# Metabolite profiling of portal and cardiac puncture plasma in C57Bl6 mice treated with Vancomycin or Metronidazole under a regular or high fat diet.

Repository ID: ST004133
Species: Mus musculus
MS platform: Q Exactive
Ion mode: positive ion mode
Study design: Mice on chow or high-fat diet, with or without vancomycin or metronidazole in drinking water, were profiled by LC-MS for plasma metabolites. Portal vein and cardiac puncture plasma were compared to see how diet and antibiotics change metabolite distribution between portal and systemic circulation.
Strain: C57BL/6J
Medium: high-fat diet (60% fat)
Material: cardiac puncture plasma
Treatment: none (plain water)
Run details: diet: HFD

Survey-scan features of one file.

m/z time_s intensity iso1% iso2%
386.140 115 4.1e5 - -
582.489 115 3.2e5 - -
538.465 115 2.9e5 - -
344.130 115 2.8e5 - -
345.188 115 2.8e5 - -
494.225 115 2.7e5 - -
101.059 115 2.6e5 - -
294.262 115 2.4e5 - -
373.219 115 2.4e5 - -
615.427 115 2.5e6 38 11
155.069 115 2.2e6 11 -
289.162 115 1.7e6 16 -
153.090 115 1.4e6 - -
269.173 115 1.4e6 16 -
380.334 115 1.4e6 24 -
195.101 115 1.3e6 - -
294.189 115 1.2e6 - -
366.318 115 1.0e6 - -
408.365 115 9.1e5 22 -
510.434 115 6.9e5 29 -
347.157 115 6.2e5 - -
152.070 115 5.5e5 - -
568.474 115 5.1e5 - -
328.318 115 4.9e5 - -
626.514 115 4.3e5 - -
326.303 115 3.8e5 - -
191.106 115 3.8e5 - -
215.163 115 3.7e5 - -
299.145 115 3.6e5 - -
359.121 115 3.3e5 - -
458.344 115 3.2e5 - -
526.215 115 2.7e5 - -
511.346 115 2.7e5 - -
508.205 115 2.4e5 - -
417.182 115 2.3e5 - -
596.505 115 2.3e5 - -
172.132 115 2.2e5 - -
390.135 115 2.1e5 - -
331.172 115 2.0e5 - -
335.219 115 2.0e5 - -
